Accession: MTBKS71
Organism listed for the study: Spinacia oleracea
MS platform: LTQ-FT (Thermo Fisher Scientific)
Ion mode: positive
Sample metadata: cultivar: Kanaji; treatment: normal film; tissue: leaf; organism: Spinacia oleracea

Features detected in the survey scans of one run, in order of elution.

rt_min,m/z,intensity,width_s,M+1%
1.95,309.998,8.0e3,26,15
1.95,405.207,8.0e3,11,-
1.95,1360.766,7.5e3,11,120
1.95,818.415,6.8e3,11,95
2.84,405.207,1.2e4,11,-
2.84,1361.269,9.7e3,17,-
2.84,405.458,9.6e3,11,-
2.84,1361.770,7.9e3,20,24
2.84,304.640,6.8e3,107,-
6.20,148.060,7.3e3,10,-
6.23,343.124,9.4e3,11,-
6.27,235.180,7.0e3,13,-
6.30,520.224,1.4e4,10,-
6.30,361.134,1.1e4,8,-
6.30,490.177,8.6e3,10,-
6.33,564.214,1.9e4,10,-
6.33,162.556,1.7e4,10,-
6.33,381.080,1.4e4,8,-
6.33,384.150,1.3e4,10,-
6.36,434.187,1.7e4,8,-
6.43,118.086,2.2e4,13,-
6.43,394.885,1.9e4,17,-
6.43,235.180,1.4e4,15,-
6.43,290.962,1.2e4,11,-
6.46,368.556,2.6e4,22,-
6.46,118.086,2.5e4,11,-
6.46,359.740,2.4e4,6,-
6.46,327.721,2.1e4,15,-
6.46,223.502,1.6e4,15,-
6.49,345.519,2.6e4,13,-
6.49,223.499,1.2e4,15,-
6.51,394.859,2.5e4,7,-
6.51,425.250,2.2e4,19,-
6.51,327.714,2.0e4,11,-
6.51,368.560,1.7e4,15,-
6.51,235.169,9.6e3,15,-
6.61,811.417,1.7e4,11,-
6.61,425.271,1.3e4,13,-
6.64,495.115,1.9e4,9,-
6.64,285.118,1.7e4,7,-
6.64,493.117,1.5e4,9,-
6.64,368.569,9.0e3,9,-
6.67,360.150,2.7e4,7,-
6.67,1066.318,2.0e4,7,-
6.67,394.887,1.9e4,11,-
6.67,921.374,1.8e4,17,-
6.67,502.580,1.8e4,11,-
6.67,233.149,1.4e4,5,-
6.70,326.116,1.7e4,7,-
6.70,458.179,1.5e4,7,-
6.73,691.028,2.5e4,15,-
6.73,502.572,2.0e4,15,-
6.73,789.741,1.9e4,20,-
6.73,620.240,1.9e4,7,-
6.73,235.180,1.7e4,13,-
6.73,1027.858,1.2e4,9,-
6.73,229.093,1.2e4,7,-
6.76,235.180,2.4e4,20,-
6.76,614.244,2.3e4,9,-
6.76,811.273,1.8e4,8,-
6.76,384.150,8.0e3,11,-
6.79,1369.978,1.4e4,11,201
6.79,162.556,1.4e4,8,-
6.79,1009.347,1.3e4,9,41
6.79,363.069,1.3e4,9,-
6.79,289.092,1.1e4,13,-
6.79,361.134,1.1e4,8,-
6.79,342.140,1.0e4,6,-
6.79,1117.391,1.0e4,11,104
6.79,525.123,1.0e4,8,-
6.79,687.175,7.5e3,8,-
6.82,1198.417,2.8e4,13,98
6.82,829.283,1.1e4,11,-
6.82,268.085,7.8e3,8,-
6.82,1189.914,7.6e3,8,231
6.85,523.188,2.7e4,17,16
6.85,705.186,1.9e4,15,-
6.85,1108.383,1.3e4,11,58
6.85,204.087,1.1e4,13,-
6.85,1279.444,1.1e4,11,102
6.85,610.202,8.3e3,9,-
6.85,684.257,7.6e3,11,39
6.85,867.240,7.5e3,13,-
6.88,885.250,2.1e4,19,31
6.88,1047.306,1.3e4,10,-
6.88,1227.368,1.3e4,17,45
6.88,707.223,7.2e3,21,-
6.92,1044.386,2.8e4,13,42
6.92,1407.433,2.2e4,13,63
6.92,605.205,1.2e4,8,-
6.92,1386.502,1.1e4,17,52
6.95,783.219,1.1e4,11,-
6.95,692.234,9.9e3,13,-
6.95,738.151,6.8e3,9,-
6.95,951.400,6.8e3,11,-
6.98,493.117,1.4e4,13,-
6.98,666.177,1.3e4,6,-
6.98,249.206,8.3e3,13,-
6.98,981.472,7.7e3,17,139
7.01,263.017,2.7e4,15,-
